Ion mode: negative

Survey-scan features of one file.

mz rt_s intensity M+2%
732.863 43 8.2e1 -
288.930 43 9.0e2 21
516.887 43 8.3e2 58
500.911 43 8.3e2 -
402.909 43 7.2e2 42
502.911 43 6.4e2 30
501.912 43 5.3e2 -
273.957 43 5.1e2 -
386.933 43 5.0e2 -
174.952 43 4.8e2 -
630.865 43 4.4e2 76
744.846 43 2.7e2 100
388.933 43 2.6e2 -
614.893 43 2.5e2 -
616.891 43 2.5e2 -
874.800 43 1.9e2 92
615.892 43 1.9e2 -
633.863 43 1.8e2 -
860.824 43 1.7e2 57
130.970 43 1.4e2 -
520.888 43 1.4e2 -
728.869 43 1.3e2 -
618.879 43 1.2e2 -
548.845 43 1.1e2 -
1006.760 43 1.0e2 -
878.801 43 9.8e1 -
1104.756 43 9.5e1 -
116.985 43 9.0e1 -
975.804 43 9.0e1 54
532.866 44 4.2e2 44
114.985 44 4.1e2 -
646.844 44 3.1e2 -
387.935 44 2.6e2 -
304.910 44 2.5e2 -
760.825 44 2.5e2 88
648.841 44 1.9e2 -
990.780 44 1.4e2 65
662.825 44 1.4e2 -
858.827 44 1.4e2 -
890.781 44 1.3e2 83
748.843 44 1.3e2 -
634.859 44 1.3e2 -
729.871 44 1.0e2 -
1120.735 44 9.1e1 71
1004.760 44 8.9e1 -
792.780 44 7.8e1 -
115.988 44 8.7e1 -
146.958 44 8.3e1 -
418.889 45 3.4e2 21
242.935 46 1.2e3 -
158.972 46 1.1e3 -
159.978 46 2.6e2 -
160.975 46 2.5e2 -
258.914 46 2.1e2 -
326.896 47 9.9e2 33
410.857 47 7.5e2 -
716.678 47 3.8e2 -
830.659 47 1.8e2 -
342.876 47 1.6e2 -
380.837 47 7.3e2 -
464.798 47 5.8e2 -
548.756 47 5.6e2 -
212.918 47 3.9e2 -
718.677 47 2.9e2 -
382.839 47 2.5e2 -
298.878 47 2.5e2 -
466.797 47 2.3e2 -
112.985 47 1.3e2 -
280.907 47 9.8e1 -
554.715 48 4.8e2 -
640.673 48 3.2e2 -
128.956 48 2.9e3 -
470.757 48 5.8e2 -
896.520 48 3.3e2 -
130.958 48 2.5e2 -
333.055 49 2.7e2 -
187.993 49 7.4e2 -
104.032 50 7.0e2 -
173.100 50 4.8e2 -
145.058 50 4.7e2 -
245.040 50 1.8e2 -
162.933 51 4.9e3 10
146.963 51 3.4e2 -
438.769 51 2.4e2 -
844.565 51 1.9e2 -
132.030 51 1.2e2 -
339.816 51 1.1e2 -
465.785 51 1.4e3 -
364.835 51 1.3e3 -
768.633 51 1.0e3 -
667.684 51 9.2e2 -
566.737 51 6.7e2 -
970.536 51 6.4e2 -
770.636 51 5.6e2 -
942.522 51 5.1e2 -
944.522 51 4.3e2 -
467.786 51 4.1e2 -
538.721 51 3.8e2 -
742.617 51 3.7e2 -
263.889 51 3.7e2 -
366.837 51 3.4e2 -
641.671 51 2.6e2 -
674.659 51 1.1e2 -
722.889 51 9.3e1 -
601.717 52 1.6e2 -
500.768 52 1.5e2 -
195.050 52 1.1e2 -
631.877 52 7.6e1 -
146.043 53 1.4e2 -
573.699 53 9.4e1 -
197.914 55 2.0e2 -
404.094 55 1.6e3 -
405.105 55 2.5e2 -
882.142 55 1.4e2 -
730.138 56 3.2e3 18
439.074 56 1.8e3 -
700.131 56 1.0e3 -
892.189 56 9.5e2 25
566.145 56 8.1e2 -
488.981 56 7.3e2 -
175.020 56 6.6e2 -
436.036 56 5.9e2 -
377.080 56 5.6e2 36
781.192 56 5.6e2 -
601.125 56 5.1e2 -
777.070 56 4.4e2 -
337.075 56 2.9e2 -
866.067 56 2.9e2 -
862.176 56 2.7e2 -
747.062 56 2.3e2 -
209.063 56 2.1e2 -
606.061 56 1.6e2 -
539.131 56 1.2e2 -
392.031 56 1.2e2 -
913.252 56 1.1e2 -
667.108 56 1.0e2 -
669.065 56 9.8e1 -
461.970 56 9.2e1 -
422.023 56 8.8e1 -
915.982 56 8.2e1 -
815.023 56 1.7e3 32
785.014 56 1.0e3 -
359.025 56 6.4e2 -
341.102 56 5.8e2 -
360.019 56 4.9e2 -
115.000 56 3.1e2 -
391.037 56 2.6e2 -
1084.157 56 2.3e2 -
493.948 56 1.7e2 -
695.112 56 1.7e2 -
1051.134 56 1.6e2 -
735.074 56 1.4e2 -
665.102 56 1.1e2 -
1242.038 56 1.0e2 -
788.022 56 9.8e1 -
503.153 56 8.7e1 -
1293.092 56 7.8e1 -
306.069 57 1.0e3 10
523.956 57 6.5e2 -
540.041 57 2.2e2 -
735.061 57 1.7e2 -
450.049 57 1.7e2 -
686.137 57 1.6e2 -
950.950 57 1.6e2 -
525.959 57 1.4e2 -
784.097 57 8.1e1 -
272.087 57 1.3e2 -
771.023 57 1.2e2 -
254.074 57 8.4e1 -
904.012 57 7.4e1 -
920.939 57 7.3e1 -
344.028 58 2.9e2 -
444.980 58 8.7e1 -
441.997 59 1.1e2 -
479.955 59 9.2e1 -
197.913 59 7.7e1 -
659.882 60 1.3e2 -
133.011 60 2.7e2 -
577.946 60 9.6e1 -
525.950 61 9.9e1 -
232.885 62 1.6e2 -
606.060 63 8.7e1 -
565.038 63 6.1e2 -
342.111 67 7.3e1 -
601.123 76 1.7e2 -
504.157 76 8.9e1 -
503.153 77 4.1e2 -
175.022 77 3.5e2 -
341.104 78 7.5e1 -
452.026 80 8.6e1 -
643.162 80 1.2e2 -
422.019 81 1.3e2 -
297.117 81 1.0e2 -
360.021 81 8.7e1 -
337.074 82 2.8e2 -
344.028 87 2.9e2 -
128.033 88 1.1e2 -
210.087 88 9.0e1 -
667.068 88 1.2e2 28
143.045 88 1.1e2 -
306.068 89 1.1e3 -
272.085 89 2.8e2 -
666.065 89 1.7e2 -
288.060 89 1.1e2 -
733.066 89 2.9e2 39
307.077 89 2.0e2 -
254.075 89 1.9e2 -
308.070 89 1.1e2 -
695.110 89 8.7e1 -
771.022 89 8.0e1 -
404.046 90 7.5e1 -
360.009 91 2.1e2 -
1084.156 92 1.8e2 40
1085.149 92 7.6e1 -
523.956 93 7.7e1 -
1051.130 93 1.1e2 23
540.046 94 3.2e2 -
436.035 100 5.4e2 18
786.014 101 1.0e2 -
541.997 101 8.4e1 -
755.010 103 1.6e2 -
361.028 104 8.9e1 -
359.025 105 7.2e2 -
785.018 105 6.4e2 34
360.019 105 6.2e2 -
801.035 105 1.1e2 -
467.989 106 2.3e2 -
259.010 106 1.6e2 -
146.027 106 8.2e1 -
1190.049 106 7.7e1 -
389.029 106 1.8e3 -
390.027 106 1.5e3 -
815.026 106 1.2e3 32
777.072 106 2.5e2 -
391.038 106 2.3e2 -
388.624 106 2.2e2 -
829.983 106 1.9e2 -
388.500 106 1.4e2 -
799.054 106 1.3e2 -
1220.025 106 1.2e2 -
332.007 106 1.1e2 -
274.987 106 9.8e1 -
1219.034 106 9.8e1 -
135.970 106 7.7e1 -
763.207 113 2.0e2 -
765.219 113 1.5e2 -
611.134 114 4.5e2 14
180.063 114 8.2e1 -
611.137 115 4.7e2 13
326.109 115 7.5e1 -
645.183 118 8.6e1 -
515.157 119 2.0e2 -
763.202 119 2.0e2 -
450.046 121 1.5e3 20
647.191 121 1.8e2 -
647.198 122 1.8e2 -
685.176 124 1.3e2 -
645.182 126 8.6e1 -
402.048 128 5.7e2 14
470.961 129 8.1e1 -
783.037 131 1.0e3 33
769.041 131 3.5e2 23
767.063 131 3.0e2 -
718.039 131 1.3e2 35
797.994 133 6.5e2 -
1171.043 133 4.4e2 -
1174.051 133 3.6e2 -
1142.094 133 1.5e2 -
769.048 134 3.4e2 -
1177.049 134 7.4e1 -
768.066 135 9.9e1 -
371.990 135 4.1e3 -
1172.048 135 7.0e2 -
790.128 135 8.5e1 -
877.946 135 7.3e1 -
1156.085 136 1.2e2 -
373.017 136 3.8e3 -
745.079 137 5.7e3 21
451.990 137 5.6e3 -
374.020 137 3.6e3 -
372.629 137 2.8e3 -
372.485 137 2.6e3 -
825.037 137 2.0e3 29
372.323 137 1.5e3 -
130.031 137 8.2e2 6
372.886 137 7.2e2 -
259.008 137 7.1e2 -
453.000 137 7.0e2 -
373.257 137 6.4e2 -
374.593 137 6.3e2 -
531.951 137 5.4e2 24
373.605 137 3.9e2 -
904.996 137 3.9e2 33
240.998 137 3.7e2 -
274.985 137 3.6e2 -
1198.092 137 3.2e2 -
290.982 137 2.6e2 -
1278.049 137 1.6e2 -
1200.087 137 1.4e2 -
614.048 137 1.4e2 -
455.001 137 1.3e2 -
227.023 137 1.3e2 -
292.082 137 1.2e2 -
373.426 137 1.2e2 -
1571.135 137 1.2e2 80
1491.165 137 1.1e2 -
1280.069 137 9.8e1 -
790.148 137 9.7e1 -
878.957 137 8.3e1 -
566.065 137 7.9e1 -
1515.130 137 7.5e1 58
665.126 138 9.6e2 20
453.992 138 8.2e2 -
1118.135 138 6.1e2 40
274.988 138 3.7e2 -
534.091 138 1.9e2 -
195.031 138 1.8e2 -
209.988 138 1.8e2 -
320.956 138 1.7e2 -
194.010 138 9.7e1 -
1544.100 138 7.3e1 -
862.996 138 8.4e1 -
1176.053 139 1.7e2 -
1282.199 139 8.2e2 43
771.048 139 8.4e1 -
909.150 140 7.2e2 26
767.067 140 3.0e2 -
799.000 140 2.0e2 -
799.992 140 1.8e2 -
1069.209 140 1.9e2 -
801.006 140 8.8e1 -
536.105 141 2.2e2 -
470.959 141 9.9e1 -
418.079 143 1.2e2 -
464.066 144 8.5e2 22
224.052 145 3.0e2 -
208.060 146 1.1e2 -
179.036 146 9.1e1 -
341.086 146 4.3e2 12
208.058 146 1.0e2 -
303.068 147 3.6e2 -
404.064 148 1.2e2 -
450.052 151 1.3e2 -
309.061 152 1.4e2 -
343.099 152 9.8e1 -
164.067 154 1.2e2 -
164.071 154 1.2e2 -
338.084 154 9.4e1 -
422.022 155 1.5e2 -
406.022 156 1.1e3 19
463.041 156 4.8e2 15
479.035 156 4.5e2 15
477.021 156 3.6e2 -
382.094 159 3.4e2 -
316.073 160 3.6e2 -
322.091 161 1.5e2 -
374.045 161 1.2e2 -
450.051 161 3.9e2 18
421.132 162 9.1e1 -
466.046 162 1.7e2 -
218.101 162 1.1e2 -
727.190 163 7.7e1 -
138.054 166 1.8e2 -
504.079 168 1.6e2 -
495.067 168 1.8e2 -
404.001 170 9.5e1 -
414.085 172 1.0e2 -
479.080 172 1.1e3 -
480.079 172 1.0e3 -
576.997 172 8.7e1 -
432.095 177 2.6e2 -
463.047 177 7.7e1 -
727.184 178 4.4e2 8
484.974 178 1.1e2 -
795.093 178 9.1e1 -
811.073 178 8.4e1 -
387.052 179 1.3e3 -
388.050 179 1.0e3 6
797.078 179 9.2e1 -
773.116 179 8.0e1 -
826.035 179 9.3e1 -
518.960 188 1.5e2 -
894.004 188 1.5e2 -
499.999 188 1.2e2 -
879.047 188 1.1e2 -
865.053 188 9.9e1 -
420.009 188 3.8e3 -
421.046 188 1.7e3 -
422.038 188 1.6e3 8
841.086 188 1.6e2 -
863.067 188 8.5e1 -
436.035 189 7.4e2 16
508.092 189 2.9e2 21
797.085 189 1.8e2 -
412.019 189 8.2e1 -
700.178 190 1.4e2 -
494.078 192 1.1e2 -
285.057 193 5.8e2 -
161.078 193 1.7e2 -
286.065 193 1.1e2 -
